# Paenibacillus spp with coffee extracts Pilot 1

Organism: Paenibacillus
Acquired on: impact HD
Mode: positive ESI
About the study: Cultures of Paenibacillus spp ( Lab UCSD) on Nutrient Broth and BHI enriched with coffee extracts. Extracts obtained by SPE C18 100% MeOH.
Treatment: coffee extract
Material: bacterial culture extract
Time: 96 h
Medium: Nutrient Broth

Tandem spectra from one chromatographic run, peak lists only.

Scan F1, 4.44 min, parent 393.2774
376.249|100.00; 377.253|30.37; 302.171|20.73; 292.186|13.45; 293.173|12.38; 209.106|8.48; 120.049|4.50; 218.106|4.10; 303.173|4.05; 129.070|3.92; 378.255|3.83; 275.158|3.21; 84.041|2.77; 110.036|2.76; 358.241|2.45; 70.023|2.22; 112.052|2.09; 294.172|1.86; 157.077|1.53; 126.022|1.49; 86.057|1.34; 253.149|1.27; 210.086|1.23; 121.047|1.22; 208.120|1.19; 211.125|1.09; 219.095|1.07; 215.089|1.02

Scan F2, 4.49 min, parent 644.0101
437.188|100.00; 438.187|24.85; 129.070|12.19; 119.051|10.22; 230.119|9.89; 155.052|9.55; 489.130|8.33; 277.059|7.31; 147.045|6.98; 136.048|6.84; 226.098|6.77; 128.922|5.42; 305.161|5.42; 166.028|5.35; 130.016|5.15; 86.058|4.94; 239.105|4.87; 337.080|4.74; 101.034|4.61; 110.030|4.53; 385.195|4.53; 427.261|4.53

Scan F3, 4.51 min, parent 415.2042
119.052|100.00; 120.055|11.61; 107.050|10.43; 135.049|10.24; 91.016|3.64; 133.033|2.79; 117.037|2.03; 136.053|1.95; 129.022|1.34; 105.033|1.10

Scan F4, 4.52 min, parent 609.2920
195.064|100.00; 119.052|61.43; 135.050|25.98; 196.067|10.60; 120.055|6.20; 138.036|4.93; 107.050|4.01; 437.189|3.98; 136.052|2.98; 129.022|2.86; 415.204|2.39; 281.121|2.33; 147.037|2.29; 438.186|1.79; 133.034|1.55; 111.010|1.42; 91.017|1.02

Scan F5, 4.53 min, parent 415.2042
119.052|100.00; 135.049|12.66; 120.055|10.35; 107.050|10.16; 91.016|5.59; 133.034|3.32; 117.036|3.14; 110.036|2.47; 136.051|2.26; 103.018|1.75; 108.055|1.54; 68.990|1.37; 83.009|1.31; 353.191|1.31; 129.073|1.23; 195.064|1.23; 105.034|1.17; 104.025|1.07; 70.024|1.02

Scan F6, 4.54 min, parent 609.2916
195.064|100.00; 119.052|55.86; 135.049|24.43; 196.067|9.53; 120.054|5.91; 437.188|5.37; 138.036|3.95; 136.053|3.87; 107.049|3.42; 281.121|2.13; 133.032|1.91; 110.036|1.83; 91.016|1.76; 111.010|1.74; 438.191|1.72; 129.023|1.72; 147.036|1.17; 416.208|1.17; 415.206|1.17

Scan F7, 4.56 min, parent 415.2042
119.052|100.00; 120.055|11.90; 135.050|11.28; 107.049|8.43; 110.035|4.64; 91.016|4.49; 129.070|3.88; 136.052|3.56; 104.957|2.73; 86.056|2.67; 371.201|2.37; 391.137|2.34; 103.017|2.25; 353.192|2.25; 412.250|2.20; 117.036|2.08; 112.051|1.99; 70.022|1.86; 241.056|1.86; 104.025|1.81; 130.018|1.72; 156.049|1.66; 133.035|1.63; 409.145|1.59; 169.068|1.56; 119.022|1.21; 155.051|1.19; 99.007|1.13; 259.104|1.13; 173.070|1.10; 413.184|1.10; 223.060|1.09; 211.120|1.06; 98.939|1.04; 141.071|1.01; 343.165|1.01

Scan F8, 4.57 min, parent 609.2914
195.064|100.00; 119.052|55.13; 135.050|24.67; 196.066|11.77; 138.037|9.02; 107.050|8.75; 136.050|6.63; 437.189|6.01; 120.054|5.33; 110.037|3.52; 155.054|3.26; 147.088|2.85; 438.199|2.48; 606.838|2.24; 108.054|2.19; 117.038|2.15; 86.059|2.12; 281.121|2.10; 84.040|1.98; 129.023|1.93; 171.048|1.86; 101.040|1.79; 229.133|1.79; 323.072|1.71; 147.036|1.69; 104.958|1.64; 183.124|1.62; 501.235|1.59

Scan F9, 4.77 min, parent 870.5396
325.198|100.00; 320.147|85.21; 438.290|69.73; 86.056|28.22; 326.201|25.51; 439.293|18.55; 155.054|14.90; 321.154|14.44; 551.378|13.18; 297.203|10.87; 433.239|8.28; 70.023|5.90; 552.385|5.83; 166.061|5.10; 434.241|4.97

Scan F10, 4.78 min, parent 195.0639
138.036|100.00; 195.064|28.93; 110.036|27.78; 123.010|19.59; 83.020|8.28; 109.004|5.93; 154.044|4.05; 139.038|4.04; 69.002|3.40; 70.023|2.99; 111.021|1.73; 124.013|1.28; 98.023|1.19

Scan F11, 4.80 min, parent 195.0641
138.035|100.00; 110.036|29.81; 195.064|22.05; 123.010|16.99; 83.020|6.30; 109.005|4.97; 139.039|3.85; 154.045|3.10; 70.022|3.06; 69.003|3.02; 111.020|2.59; 98.023|1.72; 111.039|1.70; 81.005|1.43; 132.927|1.24

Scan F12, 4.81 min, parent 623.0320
540.003|100.00; 623.032|75.61; 477.984|37.39; 558.014|31.99; 475.988|23.78; 393.962|22.05; 455.982|19.43; 415.966|13.95; 413.969|13.30; 331.943|11.16; 351.949|8.77; 541.005|8.04; 457.977|6.58; 289.929|6.46; 329.947|4.95; 269.920|4.94; 353.945|4.91; 287.932|4.74; 291.924|4.69; 373.955|4.67; 125.959|4.51; 395.959|3.86; 333.938|3.82; 478.983|3.81; 204.951|3.77; 290.912|3.59; 559.015|3.26; 391.966|3.13

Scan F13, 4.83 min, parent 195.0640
138.035|100.00; 195.064|26.86; 110.036|24.52; 123.010|19.85; 83.020|7.89; 109.004|4.65; 139.039|3.85; 69.001|2.43; 154.044|2.00; 111.020|1.97; 70.023|1.64; 98.025|1.30; 132.925|1.28; 111.040|1.25; 108.021|1.19

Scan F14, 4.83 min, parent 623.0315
540.004|100.00; 623.032|77.80; 477.985|40.58; 558.015|33.81; 393.961|25.76; 475.990|25.29; 455.982|23.39; 413.970|17.44; 415.965|14.93; 331.941|13.95; 351.950|9.09; 541.007|8.63; 457.977|7.24; 289.928|6.80; 353.945|5.60; 269.920|5.12; 373.954|5.01; 290.912|4.90; 333.937|4.81; 287.932|4.31; 478.982|4.28; 274.915|4.12; 395.959|4.01; 329.947|3.88; 311.936|3.79; 309.939|3.70; 559.019|3.40; 125.958|3.36

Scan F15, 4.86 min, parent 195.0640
138.036|100.00; 110.036|28.03; 195.064|24.37; 123.010|16.16; 83.020|9.01; 109.005|4.64; 139.039|3.22; 154.045|2.88; 98.023|2.44; 111.019|1.42; 70.022|1.31; 132.927|1.25; 108.021|1.01

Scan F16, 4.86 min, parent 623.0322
540.003|100.00; 623.032|70.43; 477.985|38.55; 558.015|35.08; 393.962|24.68; 475.989|22.75; 455.982|21.59; 413.969|17.09; 415.965|16.01; 331.944|13.68; 351.949|11.02; 541.005|10.20; 289.928|7.70; 457.978|7.20; 290.912|5.95; 353.944|5.78; 373.956|5.46; 269.921|5.19; 329.947|4.77; 311.935|4.67; 287.932|4.62; 333.937|4.35; 478.983|4.30; 559.018|3.99; 291.923|3.83; 125.959|3.75; 391.967|3.55; 395.959|3.40; 349.952|3.33; 267.926|3.20

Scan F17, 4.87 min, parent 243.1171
98.938|100.00; 116.952|40.14; 134.966|18.24; 120.047|12.55; 154.044|8.44; 124.053|4.55; 70.023|4.33; 152.979|3.89; 194.995|3.78; 98.021|3.74; 141.040|3.74; 176.982|3.34; 139.972|2.97; 126.949|2.90; 172.087|2.42

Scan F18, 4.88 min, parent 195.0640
138.036|100.00; 110.036|28.10; 195.064|26.56; 123.010|15.22; 83.020|7.26; 109.005|6.99; 139.039|4.55; 154.046|3.05; 69.002|2.28; 98.023|2.14; 81.005|1.74; 111.020|1.34; 124.079|1.19; 132.925|1.07

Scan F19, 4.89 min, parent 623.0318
540.004|100.00; 623.031|79.12; 477.985|39.30; 558.015|35.42; 475.988|23.55; 393.962|23.28; 455.982|21.02; 331.942|14.97; 413.970|14.34; 415.967|12.47; 541.005|9.03; 289.928|8.92; 351.949|8.51; 269.920|6.31; 290.913|6.29; 457.978|6.06; 353.944|5.64; 291.925|5.04; 287.932|4.81; 333.937|4.69; 309.939|4.50; 373.955|4.25; 311.934|4.25; 329.945|4.17; 391.966|3.92; 478.985|3.92; 352.934|3.89; 245.918|3.76; 125.959|3.72; 274.915|3.69; 204.951|3.53; 559.016|3.47; 395.958|3.26

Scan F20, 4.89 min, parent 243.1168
98.939|100.00; 116.953|43.26; 134.965|10.42; 120.048|9.95; 152.979|7.63; 154.045|7.00; 105.035|3.93; 153.040|3.74; 102.933|3.66; 124.057|3.54; 86.057|3.34; 70.023|3.30; 117.958|2.95; 91.014|2.87

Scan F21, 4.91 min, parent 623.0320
540.004|100.00; 623.031|71.79; 477.984|36.83; 558.014|33.86; 393.962|29.13; 475.989|23.88; 455.982|23.61; 413.968|17.53; 331.942|16.06; 415.965|13.74; 351.949|11.02; 541.007|9.33; 289.928|7.84; 457.979|6.39; 333.938|6.11; 329.946|5.59; 395.959|5.57; 290.912|5.42; 125.958|5.39; 287.933|5.38; 373.953|5.15; 353.944|5.10; 269.920|4.74; 291.924|4.72; 391.966|3.99; 311.933|3.85; 559.018|3.85; 352.935|3.56; 245.918|3.45; 309.936|3.38; 478.985|3.28; 349.952|3.22; 292.910|3.18; 274.916|3.17

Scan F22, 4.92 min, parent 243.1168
98.939|100.00; 116.952|38.48; 134.966|19.25; 120.048|10.42; 154.046|10.25; 152.979|9.27; 98.023|6.74; 102.935|4.08; 124.056|3.95; 103.017|3.59; 84.042|3.50; 70.023|3.11; 172.085|2.97

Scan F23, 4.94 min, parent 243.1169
98.938|100.00; 116.953|31.01; 134.965|16.54; 120.046|9.52; 154.044|6.73; 152.978|6.59; 124.053|5.50; 98.023|4.16; 84.040|3.92; 139.971|3.84; 110.036|3.49; 243.118|3.17; 153.038|2.96; 157.980|2.93; 172.083|2.71; 100.037|2.36

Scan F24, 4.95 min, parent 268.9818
158.162|100.00; 98.946|27.32; 159.165|15.20; 104.956|13.92; 110.037|9.31; 120.046|8.28; 156.147|8.11; 84.042|5.72

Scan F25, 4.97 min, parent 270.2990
270.298|100.00; 158.162|46.39; 156.146|5.57; 159.166|4.77; 136.030|1.20; 157.146|0.70; 110.038|0.61; 71.043|0.55; 95.047|0.53; 120.047|0.53

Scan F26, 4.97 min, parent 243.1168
98.938|100.00; 116.952|36.28; 134.965|17.61; 120.049|12.85; 154.046|7.98; 124.053|7.87; 152.977|5.80; 70.023|2.73

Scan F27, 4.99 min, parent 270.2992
270.298|100.00; 158.162|54.49; 159.166|8.94; 156.147|6.20; 104.956|2.57; 136.031|2.39; 71.043|1.01; 84.041|0.94; 105.031|0.77

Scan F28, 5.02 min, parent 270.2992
270.299|100.00; 158.162|50.49; 159.167|8.07; 156.146|6.58; 136.030|2.82; 84.041|2.49; 104.958|2.33; 70.023|1.55; 134.971|1.53; 160.168|1.40; 157.149|1.23; 120.047|1.20; 110.036|1.13; 71.043|1.11

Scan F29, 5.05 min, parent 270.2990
270.299|100.00; 158.163|51.76; 159.165|4.38; 156.148|3.97; 211.083|1.47; 110.037|1.25; 120.048|1.17

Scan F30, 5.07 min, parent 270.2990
270.300|100.00; 158.163|46.36; 159.167|6.85; 156.146|6.33; 136.032|4.87; 104.955|2.00; 98.938|1.92; 95.049|1.69; 110.038|1.48; 211.090|1.28

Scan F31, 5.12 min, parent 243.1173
98.939|100.00; 116.953|34.08; 134.965|17.64; 120.048|11.79; 148.057|10.03; 154.045|8.35; 172.081|8.22; 152.979|7.48; 124.055|7.28; 98.022|4.71; 70.021|4.44

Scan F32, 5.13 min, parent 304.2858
91.016|100.00; 212.216|90.62; 304.285|48.24; 213.218|13.40; 92.020|7.58; 84.041|2.61; 64.934|2.59; 156.147|1.93; 136.082|1.44; 64.993|1.42

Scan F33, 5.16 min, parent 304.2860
91.016|100.00; 212.215|85.40; 304.285|51.17; 213.218|11.71; 92.020|6.30; 64.995|2.07; 64.933|1.96; 84.042|1.31; 214.222|1.18

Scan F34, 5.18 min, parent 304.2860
91.016|100.00; 212.215|73.68; 304.285|40.94; 213.219|9.98; 92.019|5.63; 120.046|2.11; 64.995|1.85; 110.034|1.46; 214.223|1.23

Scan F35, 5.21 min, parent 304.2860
91.016|100.00; 212.216|65.09; 304.286|41.24; 213.219|11.46; 92.020|10.89; 64.933|2.85; 120.980|1.92; 136.977|1.74; 120.049|1.65; 86.057|1.35; 112.050|1.28

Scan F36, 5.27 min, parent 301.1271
91.016|100.00; 212.216|89.84; 84.042|8.18; 92.020|6.53; 213.217|4.61; 152.979|4.42; 70.023|3.62; 170.983|3.57; 160.010|3.15

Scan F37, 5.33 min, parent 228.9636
102.056|100.00; 181.068|87.10; 64.934|69.57; 124.056|47.44; 88.034|40.74; 227.120|39.17; 110.037|34.54

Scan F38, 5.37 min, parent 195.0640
138.036|100.00; 110.036|26.88; 195.064|26.46; 123.010|17.24; 83.021|5.32; 109.006|5.05; 139.039|3.67; 70.021|1.99; 154.044|1.83; 111.039|1.69; 98.021|1.53; 111.020|1.48; 108.021|1.23; 153.037|1.08

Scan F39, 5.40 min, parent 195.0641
138.035|100.00; 195.064|25.20; 110.036|24.22; 123.010|16.09; 83.020|5.97; 109.003|5.93; 139.039|4.76; 111.021|2.45; 98.022|1.94; 154.041|1.68; 69.002|1.51; 111.041|1.49; 124.014|1.33; 153.037|1.19; 150.939|1.15

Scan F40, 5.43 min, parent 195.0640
138.035|100.00; 110.036|26.73; 195.064|24.68; 123.010|17.18; 83.020|8.98; 109.005|4.23; 154.045|3.91; 139.035|2.64; 98.024|1.95; 69.002|1.87; 70.022|1.87; 72.895|1.34; 124.082|1.20; 150.941|1.04; 132.926|1.03
